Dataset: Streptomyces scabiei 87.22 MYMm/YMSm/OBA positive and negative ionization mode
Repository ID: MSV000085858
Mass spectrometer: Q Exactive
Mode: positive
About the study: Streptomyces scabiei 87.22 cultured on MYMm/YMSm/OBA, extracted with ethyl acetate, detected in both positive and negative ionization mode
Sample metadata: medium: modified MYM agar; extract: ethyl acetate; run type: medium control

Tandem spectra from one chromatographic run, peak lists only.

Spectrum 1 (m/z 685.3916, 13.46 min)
mass = [653.366, 635.353, 599.331, 591.368, 583.324, 565.314, 547.313, 539.334, 521.323, 509.333, 503.259, 501.282, 485.247, 471.237, 453.223, 443.241, 427.244, 425.225, 409.234, 381.242, 371.220, 353.230, 233.114, 163.073, 107.086, 95.086, 93.071, 89.060];
I = [100, 17, 4, 4, 11, 6, 3, 6, 6, 8, 18, 3, 3, 15, 8, 3, 3, 4, 8, 3, 4, 5, 4, 3, 3, 2, 3, 3];

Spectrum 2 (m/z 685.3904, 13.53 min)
mass = [653.366, 635.357, 591.366, 583.324, 565.311, 547.300, 539.331, 521.325, 509.339, 503.260, 485.251, 471.235, 453.225, 451.279, 443.238, 427.245, 425.230, 409.237, 399.250, 353.232, 339.192, 313.179, 259.131, 233.115, 163.073, 107.086, 91.923, 89.060];
I = [100, 17, 4, 11, 5, 3, 6, 7, 11, 19, 3, 15, 12, 3, 4, 5, 7, 6, 3, 3, 3, 3, 3, 6, 4, 3, 3, 3];

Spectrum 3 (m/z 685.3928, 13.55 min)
mass = [653.366, 647.843, 635.355, 617.348, 609.381, 599.333, 591.361, 583.326, 565.313, 547.303, 539.333, 521.324, 509.339, 503.261, 485.249, 471.235, 453.225, 443.239, 441.255, 427.245, 425.229, 409.235, 391.223, 371.219, 313.177, 233.115, 163.073, 91.924];
I = [100, 2, 18, 3, 2, 3, 3, 12, 5, 3, 3, 6, 14, 19, 3, 21, 13, 4, 2, 5, 4, 4, 3, 3, 2, 4, 2, 3];

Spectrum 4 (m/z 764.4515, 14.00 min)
mass = [764.454, 746.450, 720.465, 718.448, 702.454, 701.451, 700.448, 676.472, 670.429, 658.462, 656.462, 632.410, 588.423, 587.424, 586.418, 239.118, 238.114, 237.110, 153.093, 149.098, 125.096, 123.082, 107.087, 91.923, 84.941, 84.935, 78.052, 78.047];
I = [100, 18, 4, 2, 83, 5, 9, 2, 2, 8, 1, 4, 5, 2, 2, 2, 5, 6, 2, 2, 3, 2, 2, 1, 3, 3, 2, 3];

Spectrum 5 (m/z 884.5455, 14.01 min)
mass = [867.485, 746.454, 745.447, 378.658, 260.117, 237.111, 91.925, 91.920, 81.990];
I = [7, 100, 20, 5, 6, 8, 5, 11, 5];

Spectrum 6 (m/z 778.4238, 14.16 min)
mass = [760.455, 716.422, 628.224, 603.620, 379.067, 251.124, 220.773, 202.978, 91.922, 76.103];
I = [18, 100, 5, 5, 5, 4, 5, 4, 13, 5];

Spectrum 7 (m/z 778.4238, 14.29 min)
mass = [760.460, 716.422, 684.544, 445.992, 218.007, 209.217, 207.085, 109.086, 91.920];
I = [13, 100, 5, 6, 4, 5, 4, 4, 5];

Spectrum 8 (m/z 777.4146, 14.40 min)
mass = [760.460, 716.422, 110.812, 99.992, 86.499, 79.603];
I = [25, 100, 5, 6, 7, 7];

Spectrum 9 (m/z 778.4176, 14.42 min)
mass = [760.459, 716.423, 715.423, 711.484, 652.485, 614.890, 593.462, 346.060, 301.814, 123.093, 123.081, 96.963, 91.925, 91.920];
I = [25, 100, 7, 19, 7, 7, 6, 7, 6, 6, 5, 7, 6, 9];

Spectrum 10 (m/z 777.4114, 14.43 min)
mass = [760.465, 716.421, 715.407, 711.481, 689.623, 257.864, 107.086, 86.013];
I = [29, 100, 7, 21, 7, 5, 6, 5];

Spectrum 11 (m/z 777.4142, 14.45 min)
mass = [760.457, 716.423, 711.485, 698.434, 414.845, 291.783, 255.105, 219.149, 71.944];
I = [23, 100, 28, 7, 6, 5, 5, 7, 5];

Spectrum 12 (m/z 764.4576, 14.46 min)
mass = [764.458, 746.451, 720.467, 702.457, 658.474, 614.683, 480.464, 238.113, 237.110, 217.090, 206.930, 204.923, 198.237, 125.097, 91.923, 84.942, 81.907, 78.051];
I = [100, 31, 3, 20, 2, 1, 2, 2, 5, 1, 1, 1, 1, 2, 3, 4, 1, 1];

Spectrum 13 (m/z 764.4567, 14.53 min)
mass = [764.457, 746.451, 732.443, 720.469, 702.457, 700.451, 674.476, 658.471, 588.427, 500.302, 238.114, 237.110, 208.211, 179.081, 142.846, 109.102, 91.921, 84.941, 84.935, 82.940, 78.052, 78.047];
I = [100, 35, 2, 3, 16, 2, 1, 2, 2, 1, 3, 5, 1, 1, 1, 1, 2, 3, 1, 1, 1, 1];

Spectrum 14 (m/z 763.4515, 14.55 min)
mass = [763.456, 745.449, 731.461, 719.468, 713.415, 701.452, 700.451, 699.445, 673.464, 669.422, 657.459, 651.422, 631.408, 587.419, 586.415, 499.305, 455.310, 252.130, 251.126, 239.117, 238.114, 237.110, 91.924, 77.940];
I = [100, 28, 2, 4, 1, 26, 1, 1, 1, 1, 2, 1, 1, 1, 1, 1, 1, 1, 1, 1, 1, 5, 1, 1];

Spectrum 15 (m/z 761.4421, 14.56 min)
mass = [745.449, 731.446, 727.446, 719.466, 713.412, 701.451, 699.444, 657.462, 651.415, 634.819, 587.421, 499.303, 457.115, 252.128, 251.126, 238.115, 237.110, 150.847, 128.106, 91.922, 77.940, 77.936];
I = [100, 4, 3, 11, 4, 81, 4, 7, 3, 2, 3, 4, 2, 2, 3, 2, 16, 2, 2, 4, 4, 3];

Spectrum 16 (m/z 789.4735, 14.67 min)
mass = [789.476, 745.483, 573.519, 548.508, 543.329, 475.701, 364.412, 302.168, 252.728, 237.110, 205.903, 108.999, 91.924, 78.877];
I = [100, 10, 4, 4, 4, 5, 4, 4, 4, 13, 4, 3, 6, 3];

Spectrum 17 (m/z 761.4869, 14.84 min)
mass = [745.448, 731.458, 719.472, 713.430, 701.452, 700.452, 699.443, 657.462, 631.413, 615.377, 587.419, 562.739, 455.306, 317.286, 252.130, 251.126, 238.112, 237.110, 155.937, 127.167, 125.096, 107.086, 77.940, 77.936];
I = [100, 8, 16, 2, 59, 4, 3, 7, 4, 2, 7, 2, 2, 2, 4, 5, 2, 20, 2, 2, 2, 2, 2, 2];

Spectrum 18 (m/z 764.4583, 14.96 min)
mass = [757.167, 746.452, 732.457, 720.468, 702.457, 690.449, 664.503, 500.297, 366.006, 353.928, 343.285, 335.102, 237.109, 192.164, 84.941, 70.065];
I = [4, 100, 7, 22, 33, 5, 27, 6, 4, 4, 3, 4, 11, 4, 4, 3];

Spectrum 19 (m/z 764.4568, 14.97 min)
mass = [746.452, 732.452, 730.480, 720.461, 702.459, 664.503, 623.829, 473.516, 357.087, 322.762, 238.112, 237.110, 164.850, 133.148, 82.940];
I = [100, 8, 4, 13, 34, 29, 4, 5, 4, 4, 5, 11, 4, 4, 3];

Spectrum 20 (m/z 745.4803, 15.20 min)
mass = [727.472, 713.459, 701.460, 669.469, 629.402, 585.413, 383.255, 237.110];
I = [1, 100, 3, 3, 6, 9, 2, 12];

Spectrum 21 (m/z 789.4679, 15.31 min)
mass = [789.476, 771.473, 745.487, 726.344, 480.586, 349.249, 237.110, 91.923, 87.060];
I = [100, 7, 11, 6, 6, 6, 8, 12, 4];

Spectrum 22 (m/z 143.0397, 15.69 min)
mass = [138.034, 128.062, 125.024, 120.024, 119.968, 118.968, 102.013, 101.071, 97.076, 97.029, 97.008, 91.028, 88.024, 85.018, 79.019, 78.998, 72.081, 70.013];
I = [1, 1, 5, 69, 1, 4, 3, 3, 22, 4, 25, 1, 43, 1, 100, 4, 2, 14];

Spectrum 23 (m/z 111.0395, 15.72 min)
mass = [106.015, 102.957, 100.011, 98.962, 97.010, 94.029, 93.070, 93.045, 88.005, 87.005, 83.061, 83.050, 81.070, 79.055, 79.018, 78.999, 70.013];
I = [2, 1, 7, 1, 46, 1, 2, 1, 100, 3, 2, 5, 1, 2, 7, 2, 1];
